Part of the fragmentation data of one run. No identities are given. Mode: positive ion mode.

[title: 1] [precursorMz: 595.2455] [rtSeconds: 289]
98.9471 : 12
124.9655 : 13
126.9463 : 10
142.9771 : 11
144.9583 : 16
160.9905 : 11
162.9718 : 10
182.9755 : 37
200.9890 : 18
218.9992 : 11
228.9523 : 14
246.9454 : 50
264.9545 : 146
265.9565 : 15
266.9531 : 11
282.9663 : 223
283.9701 : 20
295.1815 : 33
300.9786 : 215
301.9799 : 26
313.1938 : 63
318.9921 : 10
331.2062 : 117
332.2074 : 19
357.0062 : 35
369.2243 : 55
370.2296 : 10
375.0213 : 45
387.2337 : 50
467.1942 : 14
535.2236 : 46
536.2219 : 20
537.2337 : 12
559.2201 : 13
577.2327 : 30
595.2452 : 1000

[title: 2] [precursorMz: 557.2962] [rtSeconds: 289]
83.0562 : 42
85.0715 : 48
95.0571 : 97
109.0745 : 86
123.0911 : 58
137.1087 : 48
221.2091 : 44
239.2215 : 526
240.2246 : 101
257.2333 : 102
313.2630 : 1000
314.2670 : 214

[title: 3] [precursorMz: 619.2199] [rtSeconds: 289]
239.2207 : 40
289.9311 : 55
331.9435 : 98
351.9515 : 61
353.9482 : 48
393.9639 : 195
395.9580 : 44
413.9698 : 149
415.9663 : 123
455.9818 : 155
457.9756 : 55
475.9902 : 214
477.9857 : 365
540.0041 : 1000
541.0085 : 83
558.0154 : 355

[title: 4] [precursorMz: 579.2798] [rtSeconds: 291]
230.9777 : 104
248.9893 : 85
341.0405 : 50
353.2572 : 1000
354.2608 : 221
579.2799 : 125

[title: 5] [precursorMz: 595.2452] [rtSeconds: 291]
124.9654 : 15
160.9922 : 13
182.9772 : 39
200.9891 : 40
219.0010 : 26
222.9410 : 13
240.9524 : 23
242.9695 : 12
246.9441 : 57
258.9646 : 14
264.9549 : 162
265.9579 : 12
282.9677 : 270
283.9696 : 14
284.9663 : 22
295.1827 : 48
300.9788 : 260
301.9825 : 17
302.9779 : 14
313.1944 : 67
314.1990 : 19
318.9890 : 15
331.2049 : 157
332.2095 : 31
357.0084 : 55
369.2248 : 60
375.0204 : 58
387.2339 : 46
467.1980 : 17
493.2111 : 13
535.2233 : 68
536.2253 : 18
559.2242 : 16
577.2352 : 36
578.2376 : 16
595.2454 : 1000

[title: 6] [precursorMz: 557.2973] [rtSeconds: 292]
81.0395 : 42
85.0713 : 75
95.0570 : 139
97.0729 : 41
109.0742 : 102
123.0913 : 62
137.1089 : 52
239.2215 : 527
240.2263 : 99
257.2336 : 105
313.2626 : 1000
314.2661 : 207

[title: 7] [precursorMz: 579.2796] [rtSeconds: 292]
230.9772 : 71
248.9902 : 85
341.0418 : 65
353.2575 : 1000
354.2606 : 221
579.2783 : 131

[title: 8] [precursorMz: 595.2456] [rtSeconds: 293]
124.9662 : 16
142.9801 : 27
144.9577 : 16
162.9705 : 15
182.9768 : 60
200.9891 : 50
219.0010 : 28
222.9403 : 13
224.9601 : 14
228.9302 : 22
228.9490 : 16
240.9539 : 22
246.9437 : 68
264.9555 : 167
282.9665 : 275
283.9698 : 23
295.1819 : 38
300.9781 : 286
301.9805 : 19
302.9756 : 16
313.1949 : 65
314.2019 : 16
331.2057 : 156
332.2065 : 19
349.2167 : 15
357.0099 : 38
369.2221 : 72
375.0188 : 79
387.2345 : 66
467.1944 : 27
493.2113 : 15
535.2242 : 53
536.2271 : 15
559.2210 : 17
577.2368 : 37
595.2450 : 1000

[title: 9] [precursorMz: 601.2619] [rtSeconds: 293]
270.9721 : 56
286.9591 : 7
343.0149 : 8
345.0118 : 13
363.2395 : 7
393.2468 : 6
595.2375 : 6
598.2484 : 8
599.2435 : 13
601.2628 : 1000

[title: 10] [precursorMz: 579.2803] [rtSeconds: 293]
148.9988 : 45
230.9773 : 110
248.9897 : 97
341.0404 : 53
353.2569 : 1000
354.2613 : 225
579.2783 : 133

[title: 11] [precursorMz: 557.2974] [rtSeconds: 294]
85.0721 : 67
95.0569 : 129
109.0025 : 66
109.0745 : 92
123.0911 : 59
127.0140 : 48
137.1094 : 49
190.9820 : 145
221.2090 : 55
239.2224 : 545
240.2246 : 92
257.2333 : 100
313.2629 : 1000
314.2656 : 224

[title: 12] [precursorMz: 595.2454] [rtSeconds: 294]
126.9451 : 26
182.9743 : 73
198.9407 : 25
200.9881 : 81
218.9996 : 21
240.9520 : 43
242.9691 : 26
246.9464 : 80
264.9549 : 246
265.9625 : 27
282.9674 : 362
283.9730 : 22
284.9639 : 37
295.1827 : 48
300.9796 : 297
301.9829 : 27
302.9864 : 33
313.1968 : 79
314.1978 : 18
318.9879 : 31
331.2054 : 168
332.2083 : 33
349.2180 : 30
357.0053 : 31
369.2348 : 32
375.0209 : 88
387.2323 : 77
467.1963 : 27
503.1945 : 258
504.1987 : 66
505.1992 : 22
521.2091 : 64
531.1291 : 35
535.2200 : 86
577.2295 : 29
595.2445 : 1000

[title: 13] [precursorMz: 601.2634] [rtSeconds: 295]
117.0290 : 15
168.9326 : 11
219.0032 : 9
270.9730 : 48
271.9798 : 9
304.9723 : 9
332.2116 : 9
343.0179 : 11
345.0151 : 24
357.2933 : 10
371.1544 : 13
379.2660 : 9
427.2487 : 8
449.1331 : 10
475.1929 : 8
509.2171 : 22
529.1497 : 11
557.2839 : 9
599.2416 : 18
601.2631 : 1000

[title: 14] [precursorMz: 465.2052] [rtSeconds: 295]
109.0011 : 89
110.0071 : 46
190.9826 : 43
365.1369 : 275
366.1411 : 71
381.1907 : 58
383.1494 : 250
397.1041 : 98
399.1185 : 57
401.1603 : 297
402.1652 : 67
415.1198 : 52
417.1347 : 47
419.1727 : 1000
420.1755 : 248
421.1778 : 46
435.1452 : 283
436.1499 : 75
437.1832 : 905
438.1838 : 229
439.1817 : 72
440.1497 : 89
441.1666 : 44
442.1957 : 54
458.1595 : 158
460.1646 : 43
460.1977 : 94
461.2022 : 45

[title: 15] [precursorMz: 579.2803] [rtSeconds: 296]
115.0107 : 108
148.9979 : 136
207.0478 : 41
212.9653 : 54
230.9774 : 209
248.9904 : 193
341.0414 : 97
353.2570 : 1000
354.2607 : 151
481.3107 : 46
531.1222 : 45
579.2783 : 245

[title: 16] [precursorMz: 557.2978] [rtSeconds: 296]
71.0541 : 53
85.0712 : 108
95.0570 : 180
99.0162 : 63
109.0019 : 184
109.0722 : 62
110.0078 : 65
123.0919 : 55
127.0128 : 102
137.1088 : 48
165.1437 : 50
190.9827 : 391
208.9938 : 152
221.2103 : 91
239.2211 : 611
240.2235 : 118
257.2347 : 191
313.2619 : 1000
314.2651 : 252
331.2707 : 42
371.1521 : 42
511.1366 : 45
529.1486 : 51

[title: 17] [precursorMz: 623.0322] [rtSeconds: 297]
269.9229 : 37
289.9305 : 63
331.9427 : 87
333.9408 : 37
351.9524 : 81
373.9569 : 34
393.9635 : 175
413.9699 : 112
415.9656 : 107
455.9831 : 154
457.9780 : 49
475.9897 : 177
477.9857 : 292
478.9854 : 34
540.0043 : 767
541.0056 : 87
558.0162 : 268
623.0323 : 1000

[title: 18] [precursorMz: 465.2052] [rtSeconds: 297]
365.1378 : 172
366.1384 : 63
381.1100 : 71
383.1487 : 190
384.1506 : 51
395.0950 : 40
397.1069 : 123
399.1223 : 53
401.1609 : 225
402.1638 : 63
417.1307 : 97
419.1716 : 1000
420.1749 : 220
421.1737 : 72
435.1455 : 304
436.1471 : 88
437.1830 : 766
438.1857 : 148
439.1876 : 43
440.1469 : 116
442.1845 : 77
443.1867 : 42
458.1583 : 122
460.1984 : 120
461.2025 : 51

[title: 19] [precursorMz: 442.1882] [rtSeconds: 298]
177.9971 : 149
182.9485 : 51
277.0018 : 48
365.1382 : 141
371.1552 : 202
372.1563 : 176
373.1521 : 58
383.1524 : 286
401.1681 : 137
402.1654 : 59
403.1859 : 63
419.1696 : 1000
420.1601 : 57
437.1817 : 601
438.1900 : 115

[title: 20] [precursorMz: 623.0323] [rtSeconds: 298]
269.9233 : 39
289.9312 : 48
331.9450 : 75
351.9496 : 63
353.9467 : 38
393.9637 : 149
413.9728 : 100
415.9668 : 108
455.9827 : 149
457.9779 : 46
475.9909 : 168
477.9860 : 314
540.0040 : 809
541.0069 : 90
558.0160 : 257
623.0323 : 1000

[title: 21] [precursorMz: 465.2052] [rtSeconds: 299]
365.1399 : 243
366.1430 : 67
379.0950 : 41
381.1130 : 70
383.1497 : 242
384.1541 : 65
395.0923 : 53
397.1090 : 80
399.1255 : 49
401.1591 : 273
402.1649 : 45
417.1350 : 89
419.1713 : 1000
420.1744 : 159
421.1725 : 107
435.1445 : 383
436.1442 : 63
437.1835 : 716
438.1911 : 179
439.1765 : 56
440.1488 : 76
442.1863 : 56
458.1592 : 139
459.1590 : 50
460.1997 : 95
461.2043 : 50

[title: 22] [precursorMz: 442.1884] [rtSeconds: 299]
133.0503 : 58
159.9822 : 170
177.9948 : 449
276.9960 : 55
365.1406 : 119
371.1561 : 300
372.1571 : 148
383.1482 : 159
401.1616 : 288
402.1757 : 106
410.1683 : 213
415.3734 : 54
419.1705 : 1000
420.1564 : 78
421.3702 : 55
424.2456 : 193
437.1816 : 783

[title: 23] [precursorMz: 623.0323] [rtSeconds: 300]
269.9253 : 39
289.9323 : 43
290.9150 : 37
331.9439 : 89
351.9510 : 65
353.9466 : 41
393.9634 : 158
413.9721 : 111
415.9654 : 97
455.9833 : 167
457.9793 : 48
475.9905 : 175
477.9860 : 281
478.9862 : 37
540.0038 : 825
541.0068 : 85
558.0144 : 252
623.0322 : 1000

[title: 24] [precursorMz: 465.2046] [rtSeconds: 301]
365.1360 : 231
366.1413 : 67
377.0768 : 49
379.0843 : 74
381.1075 : 56
383.1477 : 286
384.1610 : 70
385.2871 : 69
395.0905 : 47
397.1070 : 180
399.1119 : 43
401.1606 : 337
402.1658 : 52
415.1169 : 59
417.1312 : 94
419.1713 : 1000
420.1772 : 211
421.1664 : 68
435.1427 : 374
436.1419 : 53
437.1826 : 974
438.1851 : 228
439.1788 : 54
440.1516 : 127
442.1915 : 53
443.1956 : 41
458.1598 : 108
460.1959 : 79
461.2078 : 54

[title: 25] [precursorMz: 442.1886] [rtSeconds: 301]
89.0286 : 57
91.0241 : 128
159.9845 : 127
177.9940 : 675
262.0920 : 54
295.0066 : 93
313.0653 : 53
365.1372 : 183
371.1539 : 319
372.1565 : 59
383.1485 : 248
401.1626 : 252
402.1844 : 57
402.6739 : 162
410.1624 : 86
411.1783 : 53
419.1735 : 1000
420.1786 : 78
421.1695 : 97
424.2438 : 115
437.1837 : 678
438.1839 : 61
439.1909 : 90

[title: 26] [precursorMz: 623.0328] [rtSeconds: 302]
287.9364 : 41
289.9315 : 53
329.9485 : 37
331.9441 : 104
351.9506 : 81
353.9472 : 42
393.9645 : 185
413.9704 : 110
415.9664 : 124
455.9826 : 177
457.9781 : 45
475.9895 : 186
477.9852 : 312
478.9819 : 38
540.0041 : 834
541.0072 : 90
558.0147 : 278
623.0316 : 1000

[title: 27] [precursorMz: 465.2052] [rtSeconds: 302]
365.1370 : 152
366.1435 : 41
381.1128 : 51
381.1930 : 137
383.1475 : 187
385.2825 : 125
386.2869 : 49
397.1044 : 108
399.1992 : 50
401.1610 : 273
402.1648 : 99
417.1402 : 49
419.1716 : 1000
420.1724 : 138
421.1755 : 68
435.1470 : 241
436.1562 : 66
437.1357 : 43
437.1822 : 766
438.1862 : 199
439.1863 : 56
440.1508 : 90
442.1861 : 62
458.1581 : 87
460.1659 : 40
460.1986 : 66

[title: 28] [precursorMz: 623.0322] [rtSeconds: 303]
125.9663 : 36
269.9229 : 42
289.9324 : 49
291.9276 : 37
331.9436 : 112
333.9388 : 38
351.9525 : 71
353.9474 : 43
373.9559 : 38
393.9638 : 169
395.9615 : 39
413.9714 : 116
415.9660 : 128
455.9830 : 160
457.9779 : 63
475.9899 : 195
477.9855 : 330
478.9849 : 37
540.0041 : 849
541.0079 : 99
558.0145 : 283
559.0215 : 35
623.0320 : 1000

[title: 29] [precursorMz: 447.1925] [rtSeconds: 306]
365.1372 : 228
366.1434 : 51
381.1840 : 47
383.1477 : 261
384.1543 : 96
401.1606 : 331
402.1657 : 85
410.1633 : 40
419.1708 : 1000
420.1790 : 217
421.1725 : 75
437.1833 : 734
438.1843 : 164
439.1815 : 60

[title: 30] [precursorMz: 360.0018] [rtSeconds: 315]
357.1913 : 1000
357.2500 : 543

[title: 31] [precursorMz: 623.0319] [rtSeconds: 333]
289.9312 : 58
331.9440 : 92
351.9502 : 74
373.9561 : 37
393.9641 : 210
413.9716 : 117
415.9666 : 117
455.9833 : 158
457.9804 : 50
475.9892 : 166
477.9867 : 281
478.9792 : 39
540.0037 : 821
541.0059 : 93
558.0151 : 261
623.0322 : 1000

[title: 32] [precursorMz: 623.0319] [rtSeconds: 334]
125.9662 : 43
269.9225 : 35
289.9309 : 57
331.9437 : 86
351.9509 : 77
352.9357 : 37
393.9629 : 194
395.9572 : 44
413.9706 : 142
415.9664 : 124
455.9832 : 191
457.9823 : 58
475.9897 : 189
477.9848 : 344
478.9840 : 37
540.0038 : 862
541.0058 : 98
558.0150 : 300
623.0317 : 1000

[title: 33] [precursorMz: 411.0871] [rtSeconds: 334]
228.9190 : 77
338.9633 : 53
411.0877 : 1000

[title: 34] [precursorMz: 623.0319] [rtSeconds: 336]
289.9298 : 40
331.9441 : 79
351.9516 : 51
393.9635 : 172
413.9698 : 97
415.9660 : 106
455.9825 : 130
457.9799 : 52
475.9892 : 164
477.9842 : 317
540.0043 : 785
541.0059 : 96
558.0154 : 254
623.0319 : 1000

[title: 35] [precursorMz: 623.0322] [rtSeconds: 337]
269.9240 : 39
287.9359 : 36
289.9301 : 56
290.9151 : 47
331.9438 : 93
351.9517 : 68
353.9484 : 37
393.9631 : 170
395.9597 : 39
413.9707 : 112
415.9662 : 110
455.9843 : 143
457.9775 : 50
475.9890 : 181
477.9848 : 328
540.0037 : 841
541.0057 : 102
558.0146 : 264
623.0316 : 1000

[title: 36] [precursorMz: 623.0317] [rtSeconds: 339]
269.9229 : 42
289.9315 : 54
329.9479 : 41
331.9432 : 109
333.9403 : 38
351.9507 : 71
353.9454 : 41
373.9552 : 40
393.9629 : 200
413.9717 : 106
415.9658 : 125
455.9828 : 178
457.9785 : 50
475.9908 : 194
477.9851 : 302
478.9851 : 40
540.0048 : 898
541.0062 : 83
558.0142 : 289
623.0314 : 1000

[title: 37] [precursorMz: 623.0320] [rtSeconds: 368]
269.9243 : 42
289.9297 : 47
331.9441 : 84
351.9511 : 76
393.9644 : 181
395.9610 : 36
413.9688 : 104
415.9662 : 114
455.9821 : 182
457.9796 : 51
475.9900 : 182
477.9853 : 296
540.0038 : 801
541.0064 : 108
558.0153 : 259
559.0193 : 38
623.0324 : 1000

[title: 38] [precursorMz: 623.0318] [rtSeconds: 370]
269.9233 : 38
289.9326 : 55
291.9264 : 37
331.9442 : 94
351.9524 : 76
393.9635 : 189
413.9707 : 122
415.9655 : 115
455.9835 : 172
457.9796 : 46
475.9880 : 186
477.9855 : 317
478.9809 : 37
540.0036 : 793
541.0064 : 94
558.0143 : 282
623.0318 : 1000

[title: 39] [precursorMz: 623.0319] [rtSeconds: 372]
289.9315 : 57
331.9443 : 105
351.9517 : 69
353.9457 : 37
393.9638 : 191
413.9697 : 97
415.9668 : 108
455.9819 : 164
457.9789 : 54
475.9900 : 175
477.9850 : 358
540.0036 : 773
541.0057 : 99
558.0160 : 266
623.0319 : 1000

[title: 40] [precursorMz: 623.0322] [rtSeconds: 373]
289.9305 : 52
291.9268 : 36
331.9452 : 89
351.9519 : 69
353.9470 : 40
373.9543 : 37
393.9647 : 175
395.9612 : 38
413.9705 : 87
415.9644 : 107
455.9827 : 166
457.9793 : 49
475.9899 : 209
477.9849 : 317
540.0043 : 814
541.0059 : 97
558.0148 : 250
623.0322 : 1000

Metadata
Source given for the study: Rivulariaceae
Acquired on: maXis
Sample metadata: method: C18 reversed phase LC-MS/MS, maXis Q-TOF, ESI
Data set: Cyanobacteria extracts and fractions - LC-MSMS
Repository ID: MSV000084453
